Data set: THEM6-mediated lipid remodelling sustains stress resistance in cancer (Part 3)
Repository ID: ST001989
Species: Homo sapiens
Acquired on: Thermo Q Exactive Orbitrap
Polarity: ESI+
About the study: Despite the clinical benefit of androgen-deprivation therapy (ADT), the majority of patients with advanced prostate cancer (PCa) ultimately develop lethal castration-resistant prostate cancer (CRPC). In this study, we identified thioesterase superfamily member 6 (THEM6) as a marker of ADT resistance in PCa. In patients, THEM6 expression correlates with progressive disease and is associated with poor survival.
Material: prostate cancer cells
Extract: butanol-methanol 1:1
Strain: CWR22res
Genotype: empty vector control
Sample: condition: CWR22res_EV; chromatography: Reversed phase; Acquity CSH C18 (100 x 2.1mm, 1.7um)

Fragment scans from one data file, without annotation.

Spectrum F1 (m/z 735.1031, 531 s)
MZ:
184.073 185.076
Height:
999 114

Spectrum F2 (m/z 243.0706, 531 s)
MZ:
82.245 83.185 91.295 123.480 176.004 188.770
Height:
697 633 999 812 776 720

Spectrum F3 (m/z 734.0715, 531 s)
MZ:
184.073
Height:
999

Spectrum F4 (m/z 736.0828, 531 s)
MZ:
184.073 185.076 186.077
Height:
999 186 39

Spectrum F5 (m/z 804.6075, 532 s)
MZ:
71.931 172.222 184.073 490.062 654.692 804.598
Height:
21 25 999 26 27 82

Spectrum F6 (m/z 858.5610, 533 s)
MZ:
120.056 184.073 236.877 467.474 756.644 758.699 760.581
Height:
36 999 31 40 46 40 205

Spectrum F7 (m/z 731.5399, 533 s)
MZ:
184.073
Height:
999

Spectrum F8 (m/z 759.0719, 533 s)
MZ:
86.096 146.981 184.073 185.077 574.491 721.236 724.959 756.552
Height:
70 132 999 87 52 50 46 65

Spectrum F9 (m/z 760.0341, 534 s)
MZ:
184.073
Height:
999

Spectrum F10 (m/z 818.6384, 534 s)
MZ:
184.073 229.796 297.079 700.393 712.345 760.577
Height:
999 52 54 70 76 107

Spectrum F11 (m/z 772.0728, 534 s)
MZ:
86.096 146.981 184.073 185.077 196.073 599.497 600.501 723.488 724.491 760.579
Height:
36 93 999 69 33 37 29 32 35 36

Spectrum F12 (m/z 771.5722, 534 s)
MZ:
86.096 146.981 184.073 185.076 577.515 599.500 723.489 760.581
Height:
38 80 999 71 29 67 64 57

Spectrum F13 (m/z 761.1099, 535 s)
MZ:
184.073 185.076
Height:
999 118

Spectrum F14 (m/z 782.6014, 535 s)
MZ:
86.096 86.952 146.981 184.073 439.850 467.249 577.516 599.499 703.202 723.492
Height:
310 44 984 999 30 70 260 825 35 661

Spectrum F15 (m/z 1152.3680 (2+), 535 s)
MZ:
184.073 760.581 761.590 782.571 783.566 784.564 1407.398 1521.157 1543.097 1544.176
Height:
999 252 248 356 449 135 117 208 120 148

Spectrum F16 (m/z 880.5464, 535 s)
MZ:
86.096 146.981 359.832 565.116 577.515 599.410 599.498 645.641 723.492 782.562
Height:
172 331 122 142 192 179 513 137 597 999

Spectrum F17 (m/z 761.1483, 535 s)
MZ:
184.073 185.076
Height:
999 113

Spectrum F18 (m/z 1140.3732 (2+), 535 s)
MZ:
184.073 760.583 761.588 1520.157 1521.155 1866.490
Height:
999 637 75 303 74 26

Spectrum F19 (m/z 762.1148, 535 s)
MZ:
184.073 185.076 186.077
Height:
999 222 85

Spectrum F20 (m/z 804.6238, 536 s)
MZ:
64.074 69.888 151.194 171.059 184.073 434.735 434.795 760.578 771.077
Height:
32 36 42 43 999 50 48 187 49

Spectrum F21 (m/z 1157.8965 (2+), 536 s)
MZ:
184.073 185.076 760.582 761.585 762.595 1520.159 1521.164 1522.173
Height:
999 47 632 374 34 194 384 78

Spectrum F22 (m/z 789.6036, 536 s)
MZ:
184.073 185.076 186.077 650.912 789.603
Height:
999 351 226 33 85

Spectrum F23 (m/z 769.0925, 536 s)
MZ:
184.073 185.076 760.582 761.586
Height:
999 30 120 39

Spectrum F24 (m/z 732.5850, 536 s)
MZ:
184.073 185.076
Height:
999 76

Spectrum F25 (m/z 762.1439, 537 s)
MZ:
184.073 185.076 186.077
Height:
999 212 56

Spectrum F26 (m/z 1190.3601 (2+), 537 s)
MZ:
184.073 185.076 309.457 442.497 760.580 761.588 839.953 1425.353 1521.160 1522.156
Height:
999 107 107 108 333 485 133 143 157 393

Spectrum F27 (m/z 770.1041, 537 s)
MZ:
184.073 185.076 186.078 760.580 761.588 762.588
Height:
999 115 27 37 80 29

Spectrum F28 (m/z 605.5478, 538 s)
MZ:
55.922 59.938 67.922 95.862 121.113 184.171 256.036 258.092 273.003 605.554
Height:
362 362 372 468 410 429 407 437 452 999

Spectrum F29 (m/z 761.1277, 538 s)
MZ:
184.073 185.076
Height:
999 108

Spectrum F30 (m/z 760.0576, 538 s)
MZ:
184.073
Height:
999
